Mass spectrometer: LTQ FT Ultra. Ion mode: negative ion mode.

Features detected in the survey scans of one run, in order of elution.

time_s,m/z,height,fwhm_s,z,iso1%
762,453.214,8.9e3,223,-,-
762,461.146,7.8e3,59,-,-
764,421.187,1.8e4,231,-,-
764,419.172,1.5e4,229,1,31
764,495.224,1.0e4,229,-,-
764,577.230,9.6e3,169,-,-
764,509.240,8.4e3,243,-,-
764,397.187,7.7e3,114,-,-
764,591.245,7.0e3,154,-,-
766,439.198,1.2e4,95,-,-
769,379.140,1.4e4,61,-,-
773,477.214,1.3e4,238,-,-
773,393.192,7.0e3,231,-,-
775,505.209,1.3e4,250,-,-
775,519.224,1.2e4,215,-,-
775,431.172,8.5e3,171,-,-
777,407.172,1.8e4,241,-,-
777,377.161,9.4e3,216,-,-
779,463.198,1.6e4,253,-,-
781,579.245,8.4e3,166,1,39
784,465.214,1.3e4,239,-,-
784,503.193,9.6e3,218,-,-
792,433.187,1.2e4,199,-,-
793,475.198,1.2e4,215,-,-
793,417.156,9.3e3,151,-,-
793,489.214,7.8e3,251,1,35
797,447.167,1.3e4,66,-,-
799,365.161,1.0e4,66,-,-
799,561.235,6.7e3,222,-,-
801,575.214,6.8e3,159,-,-
803,437.219,7.0e3,169,-,-
807,435.203,1.2e4,224,-,-
812,549.235,1.0e4,210,-,-
812,447.203,9.5e3,252,-,-
812,551.250,7.7e3,199,-,-
814,517.209,8.0e3,229,-,-
814,365.161,7.3e3,83,-,-
823,521.240,9.5e3,219,-,-
823,220.973,8.3e3,34,-,-
823,563.251,7.5e3,188,-,-
831,493.245,6.8e3,220,-,-
831,433.151,6.7e3,48,-,-
835,379.177,9.5e3,154,-,-
840,449.219,8.9e3,235,-,-
840,533.240,7.6e3,227,-,-
842,405.192,7.2e3,193,-,-
860,535.256,7.0e3,237,-,-
864,445.187,6.8e3,200,-,-
869,491.229,8.8e3,219,-,-
869,503.229,7.0e3,232,-,-
877,505.245,6.8e3,238,-,-
926,112.986,1.5e4,15,-,-
926,232.986,9.5e3,8,-,-
953,188.952,3.2e4,8,-,-
953,190.949,2.3e4,8,-,-
953,402.890,2.2e4,8,-,-
953,400.893,1.6e4,8,-,-
953,154.974,7.3e3,282,-,-
953,248.961,7.3e3,254,-,-
953,248.907,6.8e3,8,-,-
970,112.986,2.4e4,11,-,-
979,457.311,1.2e4,9,-,-
998,160.842,9.4e3,279,-,-
1012,162.839,1.0e4,259,-,-
1066,457.311,4.2e5,9,1,26
1066,411.306,2.1e5,9,1,25
1066,447.283,1.6e5,9,1,24
1066,479.293,9.9e4,9,1,26
1066,469.265,5.6e4,9,1,28
1066,547.281,1.4e4,9,-,-
1066,527.223,7.1e3,9,-,-
1083,218.986,6.9e3,13,-,-
1109,309.102,8.5e3,10,-,-
1145,311.169,6.9e3,78,1,23
1151,520.910,9.1e3,398,-,-
1538,407.266,1.4e4,192,1,22
1540,380.977,2.5e4,13,-,-
1540,444.973,7.4e3,13,-,-
1563,453.271,1.2e4,225,1,24
1573,550.141,1.1e4,151,1,16
1581,219.846,8.2e3,164,-,-
1584,844.948,6.9e3,33,-,-
1630,430.974,3.3e4,13,1,9
1630,443.243,2.0e4,88,-,-
1630,494.970,1.6e4,13,-,-
1630,444.674,1.3e4,287,-,-
1630,445.239,8.0e3,93,1,22
1635,442.677,1.1e4,300,-,-
1640,502.633,2.0e4,172,-,-
1640,500.636,1.6e4,164,-,-
1640,560.591,1.6e4,287,-,-
1640,160.842,1.3e4,147,-,-
1640,734.468,1.2e4,138,-,-
1640,162.839,1.2e4,108,-,-
1640,268.801,1.0e4,78,-,-
1640,446.671,8.4e3,169,-,-
1640,792.426,8.1e3,174,-,-
1640,270.798,7.8e3,60,-,-
1640,266.804,6.8e3,99,-,-
1643,736.465,1.4e4,156,-,-
1643,676.509,1.2e4,293,-,-
1643,738.462,1.2e4,133,-,-
1643,620.547,1.1e4,290,-,-
1643,794.424,9.3e3,179,-,-
1643,796.421,9.3e3,146,-,-
1643,674.512,7.2e3,275,-,-
1646,504.630,1.5e4,164,-,-
1646,678.506,1.4e4,161,-,-
1646,506.627,7.2e3,161,-,-
1653,490.130,7.0e4,140,1,19
1653,494.124,2.5e4,158,-,-
1653,488.151,1.9e4,16,1,17
1653,565.227,1.6e4,138,1,14
1653,511.239,1.2e4,146,1,20
1653,429.214,7.3e3,177,-,-
1653,492.145,7.2e3,13,-,-
1669,562.588,1.4e4,282,-,-
1669,618.550,1.3e4,272,-,-
1669,558.594,1.0e4,282,-,-
1669,867.635,1.0e4,312,1,58
1669,680.503,1.0e4,151,-,-
1669,622.544,6.8e3,274,-,-
1685,564.585,8.0e3,298,-,-
1693,616.553,7.8e3,285,-,-
1724,480.971,3.7e4,16,1,10
1724,544.967,1.7e4,16,1,12
1737,799.534,1.2e4,91,1,57
1761,265.148,2.3e4,16,1,12
1771,894.945,7.9e3,39,1,20
1774,488.151,7.0e3,108,-,-
1805,490.148,7.1e3,108,1,21
1826,530.967,3.0e4,21,1,12
1826,594.963,2.1e4,21,1,14
1940,580.964,2.4e4,24,1,13
1940,644.960,1.6e4,24,1,15
2032,899.607,1.8e4,488,1,67
2061,630.961,2.4e4,21,1,16
2061,694.957,1.9e4,21,1,15
2191,744.954,1.5e4,29,1,19
2193,680.957,1.5e4,27,1,17
